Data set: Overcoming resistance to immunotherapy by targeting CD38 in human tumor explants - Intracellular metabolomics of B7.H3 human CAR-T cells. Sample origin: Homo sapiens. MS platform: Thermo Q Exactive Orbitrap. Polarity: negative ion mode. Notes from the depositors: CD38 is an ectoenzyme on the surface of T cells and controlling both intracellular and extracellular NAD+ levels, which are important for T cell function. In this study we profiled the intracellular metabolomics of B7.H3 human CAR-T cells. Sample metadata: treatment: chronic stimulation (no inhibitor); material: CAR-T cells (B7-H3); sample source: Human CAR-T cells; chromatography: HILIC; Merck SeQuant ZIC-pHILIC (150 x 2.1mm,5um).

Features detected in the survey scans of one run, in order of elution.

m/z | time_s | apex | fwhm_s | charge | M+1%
221.066 | 286 | 1.0e6 | 36 | 1 | 9
171.030 | 286 | 7.4e5 | 39 | - | -
254.078 | 286 | 6.9e5 | 36 | 1 | 13
199.024 | 286 | 4.9e5 | 115 | - | -
113.024 | 286 | 3.8e5 | 51 | - | -
240.051 | 286 | 2.9e5 | 32 | - | -
215.019 | 286 | 1.8e5 | 38 | - | -
153.019 | 287 | 4.6e5 | 37 | - | -
242.030 | 289 | 5.1e5 | 39 | - | -
284.041 | 289 | 3.0e5 | 42 | - | -
303.062 | 289 | 2.3e5 | 23 | - | -
141.019 | 290 | 4.0e5 | 44 | - | -
442.080 | 290 | 3.3e5 | 28 | - | -
277.056 | 290 | 3.0e5 | 51 | - | -
76.970 | 291 | 1.5e6 | 74 | - | -
161.009 | 291 | 3.1e5 | 41 | - | -
147.045 | 291 | 2.0e5 | 15 | - | -
243.061 | 292 | 5.1e5 | 19 | - | -
639.151 | 292 | 3.3e5 | 30 | - | -
173.095 | 294 | 1.6e6 | 16 | - | -
111.020 | 294 | 6.5e5 | 24 | - | -
156.075 | 294 | 5.4e5 | 16 | - | -
156.030 | 298 | 2.5e5 | 39 | - | -
173.009 | 299 | 8.7e5 | 29 | - | -
273.072 | 299 | 3.5e5 | 87 | - | -
190.018 | 299 | 2.2e5 | 33 | - | -
409.025 | 303 | 2.3e5 | 91 | - | -
127.040 | 303 | 1.9e5 | 28 | - | -
132.056 | 304 | 1.3e6 | 5 | - | -
121.052 | 304 | 1.0e6 | 5 | - | -
163.062 | 304 | 7.2e5 | 5 | - | -
171.067 | 304 | 6.1e5 | 5 | - | -
108.020 | 304 | 4.2e5 | 5 | - | -
258.061 | 305 | 8.7e5 | 34 | 1 | 13
207.044 | 305 | 6.4e5 | 42 | - | -
130.051 | 305 | 2.3e5 | 41 | - | -
292.140 | 305 | 2.1e5 | 41 | - | -
317.051 | 306 | 3.1e5 | 31 | - | -
169.062 | 307 | 5.6e5 | 20 | - | -
166.018 | 307 | 5.3e5 | 33 | - | -
327.997 | 307 | 4.9e5 | 62 | - | -
197.009 | 307 | 4.7e5 | 34 | - | -
185.093 | 307 | 4.4e5 | 14 | - | -
301.084 | 307 | 4.1e5 | 44 | - | -
293.051 | 307 | 3.6e5 | 43 | - | -
330.063 | 307 | 1.9e5 | 37 | - | -
82.954 | 307 | 1.8e5 | 15 | - | -
345.063 | 308 | 4.3e5 | 86 | - | -
170.997 | 308 | 2.8e5 | 243 | - | -
181.050 | 308 | 2.1e5 | 36 | - | -
149.047 | 308 | 2.1e5 | 12 | - | -
145.052 | 310 | 1.4e6 | 5 | - | -
121.052 | 310 | 1.4e6 | 5 | - | -
131.036 | 310 | 1.1e6 | 6 | - | -
171.067 | 310 | 9.3e5 | 5 | - | -
148.051 | 310 | 8.8e5 | 5 | - | -
133.052 | 310 | 7.9e5 | 5 | - | -
118.041 | 310 | 7.8e5 | 5 | - | -
163.062 | 310 | 7.5e5 | 6 | - | -
157.052 | 310 | 7.0e5 | 5 | - | -
122.036 | 310 | 6.9e5 | 9 | - | -
159.067 | 310 | 6.6e5 | 5 | - | -
130.041 | 310 | 6.3e5 | 3 | - | -
232.924 | 310 | 6.2e5 | 5 | - | -
136.051 | 310 | 5.4e5 | 9 | - | -
120.056 | 310 | 5.2e5 | 6 | - | -
175.062 | 310 | 5.1e5 | 5 | - | -
186.078 | 310 | 4.7e5 | 6 | - | -
147.067 | 310 | 4.5e5 | 6 | - | -
189.078 | 310 | 3.7e5 | 6 | - | -
162.067 | 310 | 3.6e5 | 5 | - | -
150.067 | 310 | 3.6e5 | 7 | - | -
202.073 | 310 | 3.5e5 | 8 | - | -
200.094 | 310 | 3.2e5 | 17 | - | -
216.089 | 310 | 3.1e5 | 9 | - | -
198.078 | 310 | 3.1e5 | 8 | - | -
161.047 | 310 | 3.1e5 | 5 | - | -
197.056 | 310 | 3.0e5 | 37 | - | -
187.062 | 310 | 2.9e5 | 13 | - | -
173.083 | 310 | 2.8e5 | 7 | - | -
201.078 | 310 | 2.6e5 | 5 | - | -
177.078 | 310 | 2.5e5 | 15 | - | -
179.057 | 310 | 2.5e5 | 20 | - | -
210.078 | 310 | 2.3e5 | 6 | - | -
133.040 | 310 | 2.3e5 | 7 | - | -
185.083 | 310 | 2.2e5 | 6 | - | -
228.089 | 310 | 2.1e5 | 19 | - | -
166.062 | 310 | 2.0e5 | 16 | - | -
191.094 | 310 | 2.0e5 | 10 | - | -
225.089 | 310 | 2.0e5 | 14 | - | -
190.073 | 310 | 1.9e5 | 15 | - | -
178.062 | 310 | 1.8e5 | 16 | - | -
289.104 | 311 | 3.8e5 | 19 | - | -
155.046 | 311 | 2.9e5 | 24 | - | -
100.040 | 312 | 6.0e5 | 23 | - | -
241.035 | 312 | 4.7e5 | 50 | - | -
98.025 | 313 | 1.1e6 | 66 | - | -
135.031 | 313 | 9.9e5 | 17 | - | -
182.046 | 313 | 3.9e5 | 28 | - | -
88.040 | 314 | 3.4e5 | 56 | - | -
110.024 | 315 | 1.6e6 | 52 | 1 | 7
153.067 | 315 | 1.3e6 | 23 | 1 | 8
414.087 | 315 | 7.0e5 | 41 | 1 | 24
250.019 | 315 | 3.1e5 | 53 | - | -
132.996 | 315 | 2.2e5 | 15 | - | -
117.036 | 317 | 1.1e6 | 16 | - | -
247.045 | 317 | 7.3e5 | 48 | - | -
365.063 | 317 | 3.8e5 | 36 | - | -
245.077 | 317 | 2.6e5 | 23 | - | -
116.040 | 317 | 2.4e5 | 15 | - | -
195.013 | 317 | 2.4e5 | 13 | - | -
263.051 | 317 | 2.0e5 | 14 | - | -
89.024 | 318 | 1.5e6 | 12 | - | -
225.051 | 318 | 1.1e6 | 41 | 1 | 11
140.035 | 318 | 2.6e5 | 42 | - | -
132.056 | 319 | 1.1e6 | 5 | - | -
171.067 | 319 | 5.4e5 | 5 | - | -
257.030 | 320 | 9.3e5 | 47 | 1 | 12
217.035 | 320 | 3.6e5 | 45 | - | -
327.046 | 320 | 3.2e5 | 34 | - | -
339.083 | 320 | 2.8e5 | 42 | - | -
201.059 | 320 | 2.4e5 | 16 | - | -
371.062 | 320 | 2.1e5 | 49 | - | -
399.057 | 320 | 1.9e5 | 36 | - | -
84.045 | 321 | 4.2e5 | 64 | - | -
454.140 | 321 | 2.4e5 | 35 | - | -
74.025 | 321 | 1.9e5 | 78 | - | -
301.072 | 324 | 5.6e5 | 14 | - | -
385.106 | 324 | 5.4e5 | 13 | 1 | 22
103.999 | 324 | 3.6e5 | 230 | - | -
463.035 | 324 | 3.6e5 | 37 | - | -
220.046 | 324 | 3.3e5 | 58 | - | -
152.035 | 324 | 3.2e5 | 19 | - | -
303.070 | 324 | 3.2e5 | 14 | - | -
356.079 | 324 | 1.9e5 | 12 | - | -
299.041 | 324 | 1.7e5 | 51 | - | -
328.981 | 325 | 1.3e6 | 16 | 1 | 12
163.062 | 325 | 6.6e5 | 13 | - | -
173.026 | 325 | 5.1e5 | 14 | - | -
327.984 | 325 | 3.5e5 | 14 | - | -
321.063 | 325 | 2.0e5 | 15 | - | -
244.027 | 325 | 2.0e5 | 48 | - | -
232.924 | 326 | 8.3e5 | 6 | - | -
347.042 | 326 | 7.2e5 | 14 | - | -
260.049 | 326 | 3.8e5 | 39 | - | -
183.006 | 326 | 3.4e5 | 13 | - | -
245.011 | 326 | 3.4e5 | 13 | - | -
188.986 | 326 | 3.3e5 | 15 | - | -
346.058 | 326 | 3.1e5 | 63 | - | -
461.074 | 326 | 2.7e5 | 14 | - | -
256.027 | 326 | 2.6e5 | 9 | - | -
164.056 | 326 | 2.4e5 | 64 | - | -
310.901 | 326 | 2.3e5 | 12 | - | -
319.048 | 326 | 1.9e5 | 15 | - | -
194.940 | 326 | 1.9e5 | 29 | - | -
475.090 | 326 | 1.7e5 | 14 | - | -
250.007 | 327 | 8.3e5 | 14 | - | -
245.047 | 328 | 1.2e6 | 13 | 1 | 10
329.051 | 328 | 2.1e5 | 72 | - | -
273.061 | 328 | 1.7e5 | 52 | - | -
132.056 | 329 | 1.6e6 | 7 | - | -
145.052 | 329 | 1.4e6 | 7 | - | -
159.067 | 329 | 6.5e5 | 7 | - | -
136.051 | 329 | 5.5e5 | 21 | - | -
175.062 | 329 | 5.2e5 | 10 | - | -
202.073 | 329 | 3.8e5 | 12 | - | -
198.078 | 329 | 3.6e5 | 17 | - | -
173.083 | 329 | 2.9e5 | 8 | - | -
357.046 | 329 | 2.8e5 | 42 | - | -
244.051 | 329 | 2.4e5 | 12 | - | -
331.031 | 329 | 2.3e5 | 30 | - | -
218.067 | 330 | 3.0e5 | 59 | - | -
160.061 | 330 | 2.2e5 | 66 | - | -
301.037 | 330 | 1.8e5 | 14 | - | -
165.040 | 332 | 7.8e5 | 83 | - | -
244.063 | 332 | 1.8e5 | 31 | - | -
136.101 | 333 | 7.3e5 | 16 | - | -
224.093 | 333 | 3.2e5 | 15 | - | -
231.109 | 333 | 2.9e5 | 14 | - | -
463.072 | 337 | 4.0e5 | 48 | - | -
228.099 | 337 | 3.1e5 | 20 | - | -
144.030 | 339 | 2.8e5 | 102 | - | -
246.061 | 339 | 1.7e5 | 59 | - | -
121.052 | 342 | 1.0e6 | 7 | - | -
199.072 | 342 | 4.2e5 | 77 | - | -
189.078 | 342 | 3.9e5 | 12 | - | -
186.078 | 342 | 3.5e5 | 10 | - | -
370.869 | 342 | 2.4e5 | 10 | - | -
292.891 | 342 | 2.3e5 | 16 | - | -
228.089 | 342 | 1.9e5 | 22 | - | -
116.035 | 343 | 4.2e5 | 16 | - | -
154.051 | 343 | 3.0e5 | 71 | - | -
293.997 | 343 | 2.0e5 | 91 | - | -
171.067 | 344 | 7.1e5 | 10 | - | -
294.993 | 344 | 7.0e5 | 102 | - | -
157.052 | 344 | 6.0e5 | 12 | - | -
118.041 | 344 | 4.9e5 | 12 | - | -
147.067 | 344 | 3.8e5 | 7 | - | -
146.072 | 344 | 1.8e5 | 10 | - | -
307.056 | 346 | 2.9e5 | 54 | - | -
246.033 | 347 | 3.0e5 | 43 | - | -
400.868 | 348 | 1.8e5 | 33 | - | -
166.054 | 349 | 1.6e6 | 36 | - | -
198.040 | 354 | 6.4e5 | 71 | - | -
111.020 | 354 | 4.9e5 | 19 | - | -
344.976 | 354 | 1.8e5 | 53 | - | -
171.041 | 355 | 2.4e5 | 14 | - | -
289.055 | 355 | 2.1e5 | 37 | - | -
206.067 | 360 | 3.8e5 | 31 | - | -
136.101 | 360 | 3.5e5 | 17 | - | -
135.031 | 360 | 3.0e5 | 17 | - | -
229.083 | 361 | 1.2e6 | 41 | - | -
268.076 | 363 | 2.8e5 | 20 | - | -
132.056 | 364 | 7.9e5 | 5 | - | -
232.924 | 364 | 6.3e5 | 6 | - | -
121.052 | 364 | 4.8e5 | 5 | - | -
171.067 | 364 | 4.2e5 | 5 | - | -
148.051 | 364 | 4.0e5 | 5 | - | -
163.062 | 364 | 3.3e5 | 5 | - | -
133.052 | 364 | 3.1e5 | 5 | - | -
185.009 | 368 | 2.0e5 | 63 | - | -
71.014 | 369 | 6.5e5 | 48 | - | -
204.970 | 370 | 2.8e5 | 71 | - | -
319.030 | 371 | 2.0e5 | 37 | - | -
301.020 | 372 | 7.0e5 | 42 | - | -
189.004 | 374 | 6.2e5 | 58 | - | -
161.009 | 374 | 5.0e5 | 48 | - | -
226.996 | 375 | 1.1e6 | 34 | 1 | 7
99.009 | 375 | 1.1e6 | 41 | - | -
172.025 | 375 | 8.5e5 | 41 | - | -
347.025 | 375 | 7.8e5 | 28 | - | -
391.032 | 375 | 3.4e5 | 26 | - | -
177.040 | 375 | 2.9e5 | 16 | - | -
390.067 | 375 | 2.3e5 | 35 | 1 | 32
381.031 | 375 | 2.0e5 | 23 | - | -
190.035 | 376 | 6.9e5 | 39 | - | -
102.019 | 376 | 2.1e5 | 40 | - | -
289.037 | 377 | 1.3e6 | 14 | 1 | 9
186.045 | 377 | 5.0e5 | 25 | - | -
288.041 | 377 | 3.3e5 | 16 | - | -
203.082 | 378 | 1.3e6 | 20 | 1 | 14
132.057 | 378 | 4.5e5 | 6 | - | -
355.052 | 378 | 2.7e5 | 33 | - | -
171.067 | 378 | 2.3e5 | 7 | - | -
148.044 | 379 | 6.8e5 | 21 | - | -
112.988 | 379 | 6.3e5 | 27 | - | -
192.023 | 379 | 2.4e5 | 37 | - | -
233.030 | 382 | 1.6e6 | 43 | 1 | 9
364.052 | 382 | 1.1e6 | 29 | 1 | 15
383.047 | 382 | 6.1e5 | 32 | 1 | 15
320.062 | 382 | 5.5e5 | 33 | 1 | 20
390.981 | 382 | 1.9e5 | 49 | - | -
142.998 | 383 | 1.7e6 | 27 | 1 | 7
201.088 | 383 | 6.8e5 | 15 | - | -
209.030 | 384 | 2.1e5 | 29 | - | -
302.051 | 385 | 3.7e5 | 30 | - | -
236.060 | 386 | 1.8e5 | 18 | - | -
112.988 | 393 | 3.9e5 | 12 | - | -
242.078 | 393 | 2.3e5 | 18 | - | -
132.868 | 397 | 2.0e5 | 103 | - | -
340.924 | 404 | 3.4e5 | 35 | 1 | 23
127.003 | 404 | 1.8e5 | 11 | - | -
159.015 | 405 | 1.8e5 | 38 | - | -
280.957 | 406 | 1.9e5 | 36 | - | -
132.056 | 411 | 1.5e6 | 9 | - | -
254.015 | 411 | 1.5e6 | 29 | - | -
99.006 | 411 | 8.2e5 | 38 | - | -
171.067 | 411 | 7.9e5 | 5 | - | -
106.041 | 411 | 7.3e5 | 5 | - | -
148.051 | 411 | 6.6e5 | 6 | - | -
270.101 | 411 | 6.1e5 | 61 | 1 | 8
154.057 | 411 | 5.4e5 | 5 | - | -
122.036 | 411 | 5.1e5 | 5 | - | -
134.036 | 411 | 4.3e5 | 5 | - | -
136.051 | 411 | 4.2e5 | 6 | - | -
157.051 | 411 | 4.1e5 | 7 | - | -
159.067 | 411 | 3.7e5 | 7 | - | -
246.981 | 411 | 3.4e5 | 43 | - | -
236.004 | 411 | 2.7e5 | 31 | - | -
202.073 | 411 | 2.2e5 | 7 | - | -
120.057 | 411 | 2.1e5 | 5 | - | -
255.012 | 416 | 2.2e5 | 20 | - | -
367.041 | 417 | 2.1e5 | 37 | - | -
155.001 | 418 | 1.2e6 | 77 | - | -
181.009 | 418 | 3.6e5 | 33 | - | -
174.992 | 418 | 2.6e5 | 21 | - | -
346.974 | 418 | 2.0e5 | 16 | - | -
257.986 | 419 | 3.2e5 | 18 | - | -
194.991 | 419 | 2.6e5 | 32 | - | -
231.978 | 420 | 3.6e5 | 19 | - | -
305.023 | 420 | 2.1e5 | 30 | - | -
213.088 | 422 | 1.0e6 | 13 | 1 | 10
307.067 | 422 | 8.1e5 | 9 | 1 | 14
285.072 | 422 | 3.6e5 | 12 | - | -
210.040 | 422 | 3.6e5 | 19 | - | -
217.003 | 422 | 3.0e5 | 18 | - | -
127.003 | 422 | 2.4e5 | 20 | - | -
134.049 | 422 | 1.8e5 | 4 | - | -
320.062 | 423 | 8.1e5 | 5 | - | -
243.062 | 423 | 7.9e5 | 10 | 1 | 18
279.059 | 423 | 6.3e5 | 5 | - | -
302.051 | 423 | 5.2e5 | 6 | - | -
324.033 | 423 | 3.7e5 | 6 | - | -
232.020 | 423 | 2.6e5 | 5 | - | -
150.017 | 424 | 7.6e5 | 8 | - | -
134.049 | 424 | 6.6e5 | 6 | - | -
129.032 | 424 | 3.2e5 | 6 | - | -
273.061 | 424 | 2.9e5 | 12 | - | -
270.073 | 424 | 2.8e5 | 7 | - | -
115.040 | 424 | 2.6e5 | 51 | - | -
451.073 | 424 | 2.4e5 | 20 | - | -
463.084 | 424 | 2.3e5 | 7 | - | -
363.020 | 424 | 2.0e5 | 14 | - | -
246.061 | 425 | 1.8e6 | 7 | 1 | 8
447.089 | 425 | 1.6e6 | 6 | 1 | 17
201.088 | 425 | 1.3e6 | 9 | 1 | 12
117.019 | 425 | 9.1e5 | 9 | - | -
156.030 | 425 | 8.0e5 | 7 | - | -
227.067 | 425 | 5.7e5 | 7 | - | -
214.035 | 425 | 5.6e5 | 8 | - | -
114.019 | 425 | 4.7e5 | 20 | - | -
170.009 | 425 | 4.6e5 | 13 | - | -
338.099 | 425 | 4.3e5 | 9 | - | -
213.040 | 425 | 4.3e5 | 9 | - | -
271.056 | 425 | 4.2e5 | 8 | 1 | 22
202.072 | 425 | 3.9e5 | 8 | - | -
73.029 | 425 | 3.9e5 | 10 | - | -
221.066 | 425 | 3.5e5 | 20 | - | -
369.007 | 425 | 3.5e5 | 16 | - | -
167.046 | 425 | 3.3e5 | 13 | - | -
301.056 | 425 | 3.2e5 | 8 | - | -
343.028 | 425 | 2.7e5 | 7 | - | -
313.067 | 425 | 2.7e5 | 9 | - | -
424.097 | 425 | 2.6e5 | 6 | - | -
336.081 | 425 | 2.6e5 | 8 | - | -
529.141 | 425 | 2.5e5 | 5 | - | -
125.035 | 425 | 2.4e5 | 12 | - | -
264.096 | 425 | 2.2e5 | 8 | - | -
315.072 | 425 | 2.1e5 | 9 | - | -
344.025 | 425 | 2.0e5 | 7 | - | -
218.067 | 425 | 2.0e5 | 10 | - | -
294.082 | 425 | 2.0e5 | 6 | - | -
550.139 | 425 | 2.0e5 | 5 | - | -
350.035 | 425 | 1.9e5 | 6 | - | -
184.025 | 425 | 1.8e5 | 19 | - | -
295.066 | 425 | 1.8e5 | 6 | - | -
310.056 | 425 | 1.8e5 | 7 | - | -
124.051 | 425 | 1.7e5 | 6 | - | -
200.056 | 425 | 1.7e5 | 40 | - | -
108.045 | 425 | 1.7e5 | 13 | - | -
250.007 | 425 | 1.7e5 | 5 | - | -
146.046 | 426 | 1.8e6 | 7 | - | -
305.051 | 426 | 1.6e6 | 8 | 1 | 9
183.077 | 426 | 1.5e6 | 9 | 1 | 8
182.093 | 426 | 1.4e6 | 8 | - | -
274.056 | 426 | 1.3e6 | 22 | 1 | 17
331.067 | 426 | 1.2e6 | 14 | 1 | 13
311.051 | 426 | 1.2e6 | 6 | - | -
254.078 | 426 | 1.1e6 | 8 | 1 | 13
417.067 | 426 | 8.3e5 | 10 | 1 | 22
251.003 | 426 | 6.9e5 | 7 | - | -
351.104 | 426 | 6.1e5 | 10 | - | -
547.152 | 426 | 6.0e5 | 6 | - | -
203.019 | 426 | 5.9e5 | 7 | - | -
303.053 | 426 | 5.7e5 | 6 | - | -
247.045 | 426 | 5.5e5 | 15 | - | -
328.067 | 426 | 4.9e5 | 7 | 1 | 26
126.019 | 426 | 4.5e5 | 17 | - | -
212.056 | 426 | 3.9e5 | 14 | - | -
347.042 | 426 | 3.8e5 | 5 | - | -
139.051 | 426 | 3.7e5 | 17 | - | -
177.040 | 426 | 3.5e5 | 14 | - | -
140.035 | 426 | 3.2e5 | 9 | - | -
361.041 | 426 | 3.0e5 | 7 | - | -
118.051 | 426 | 2.7e5 | 7 | - | -
164.059 | 426 | 2.6e5 | 7 | - | -
377.036 | 426 | 2.6e5 | 7 | - | -
199.072 | 426 | 2.5e5 | 17 | - | -
326.088 | 426 | 2.4e5 | 8 | - | -
435.077 | 426 | 2.3e5 | 8 | - | -
172.061 | 426 | 2.3e5 | 9 | - | -
220.082 | 426 | 2.1e5 | 7 | - | -
136.040 | 426 | 2.1e5 | 7 | - | -
170.993 | 426 | 1.9e5 | 23 | - | -
216.051 | 426 | 1.9e5 | 15 | - | -
141.006 | 426 | 1.9e5 | 6 | - | -
395.073 | 426 | 1.9e5 | 13 | - | -
267.062 | 426 | 1.8e5 | 9 | - | -
376.099 | 426 | 1.8e5 | 10 | - | -
342.094 | 426 | 1.8e5 | 7 | - | -
215.056 | 426 | 1.8e5 | 19 | - | -
112.040 | 426 | 1.7e5 | 9 | - | -
255.062 | 427 | 1.7e6 | 12 | 1 | 11
127.003 | 427 | 1.3e6 | 15 | - | -
317.051 | 427 | 1.2e6 | 13 | 1 | 16
329.051 | 427 | 1.1e6 | 9 | 1 | 11
285.025 | 427 | 1.0e6 | 8 | - | -
465.099 | 427 | 1.0e6 | 7 | - | -
286.056 | 427 | 8.9e5 | 8 | - | -
88.988 | 427 | 7.3e5 | 16 | - | -
